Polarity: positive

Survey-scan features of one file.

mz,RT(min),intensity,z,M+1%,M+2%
117.937,0.10,1.9e1,-,-,-
143.956,0.10,1.7e1,-,-,-
129.044,0.14,4.1e0,-,-,-
163.949,0.16,6.1e0,-,-,-
118.958,0.16,3.0e0,-,-,-
114.964,0.17,1.2e1,-,-,-
149.963,0.17,4.3e0,-,-,-
187.970,0.18,3.0e0,-,-,-
139.968,0.19,1.3e1,-,-,-
111.977,0.20,5.1e0,-,-,-
140.962,0.22,5.1e0,-,-,-
137.965,0.22,4.5e0,-,-,-
142.961,0.23,1.1e1,-,-,-
112.959,0.23,8.7e0,-,-,-
135.948,0.23,8.1e0,-,-,-
128.951,0.28,3.6e1,-,-,-
143.961,0.28,1.9e1,-,-,-
131.939,0.30,3.0e0,-,-,-
107.953,0.30,8.1e0,-,-,-
159.963,0.31,8.1e0,-,-,-
153.133,0.32,2.0e0,-,-,-
100.933,0.33,5.1e0,-,-,-
146.938,0.36,3.0e0,-,-,-
149.962,0.36,9.1e0,-,-,-
159.964,0.41,7.1e0,-,-,-
102.090,0.41,6.1e0,-,-,-
145.931,0.42,2.6e1,-,-,-
142.962,0.42,1.5e1,-,-,-
128.955,0.43,3.8e1,-,-,-
126.963,0.43,7.1e0,-,-,-
453.830,0.46,2.0e0,-,-,-
135.952,0.48,9.1e0,-,-,-
158.006,0.49,7.1e0,-,-,-
241.889,0.49,6.1e0,-,-,-
163.944,0.50,5.1e0,-,-,-
185.984,0.50,3.0e0,-,-,-
149.958,0.52,5.1e0,-,-,-
114.971,0.54,1.5e1,-,-,-
130.970,0.56,3.7e1,-,-,-
130.004,0.56,3.0e0,-,-,-
149.954,0.57,4.7e0,-,-,-
128.034,0.57,3.7e0,-,-,-
186.957,0.59,2.2e1,-,-,-
117.938,0.59,1.8e1,-,-,-
101.961,0.59,6.1e0,-,-,-
263.869,0.60,4.4e0,-,-,-
115.933,0.60,3.0e0,-,-,-
236.938,0.61,6.1e0,-,-,-
145.939,0.62,2.4e1,-,-,-
118.944,0.62,9.1e0,-,-,-
128.952,0.63,3.2e1,-,-,-
195.919,0.63,8.1e0,-,-,-
100.932,0.64,4.1e0,-,-,-
145.934,0.66,2.0e1,-,-,-
112.116,0.67,8.1e0,-,-,-
154.968,0.67,7.1e0,-,-,-
146.939,0.67,4.1e0,-,-,-
203.927,0.68,1.1e1,-,-,-
557.862,0.70,2.9e1,-,-,-
443.886,0.70,2.5e1,-,-,-
127.026,0.70,1.2e1,-,-,-
110.268,0.71,2.0e1,-,-,-
272.949,0.71,1.9e1,-,-,-
482.854,0.71,1.6e1,-,-,-
646.788,0.71,5.2e0,-,-,-
269.955,0.72,3.5e1,-,-,-
525.918,0.72,2.7e1,-,-,-
156.019,0.72,1.9e1,-,-,-
105.004,0.73,3.1e1,-,-,-
445.843,0.73,3.0e1,-,-,-
265.935,0.74,1.6e1,-,-,-
170.063,0.74,1.6e1,-,-,-
1123.491,0.79,3.6e1,-,-,-
1322.421,0.79,3.2e1,-,-,-
133.065,0.83,3.1e1,-,-,-
176.895,0.83,2.9e1,-,-,-
177.066,0.86,2.4e1,-,-,-
118.089,0.87,3.2e1,-,-,-
366.882,0.89,1.4e1,-,-,-
732.844,0.89,8.1e0,-,-,-
268.097,0.93,2.2e1,-,-,-
120.069,0.93,1.6e1,-,-,-
900.223,0.94,3.5e1,-,-,-
1389.420,0.94,3.1e1,-,-,-
1211.392,0.94,2.6e1,-,-,-
104.071,0.94,1.6e1,-,-,-
360.154,0.95,3.4e1,-,-,-
514.133,0.95,2.9e1,-,-,-
1570.511,0.95,2.8e1,-,-,-
115.042,0.95,2.7e1,-,-,-
1080.264,0.96,3.5e1,-,-,-
867.790,0.96,2.9e1,-,-,-
696.722,0.96,3.5e1,-,-,-
265.012,0.96,1.9e1,-,-,-
414.046,0.97,3.8e1,-,-,-
525.674,0.97,2.8e1,-,-,-
1201.250,0.98,3.8e1,-,-,-
805.190,0.98,3.3e1,-,-,-
777.128,0.98,2.2e1,-,-,-
1543.374,0.99,3.7e1,-,-,-
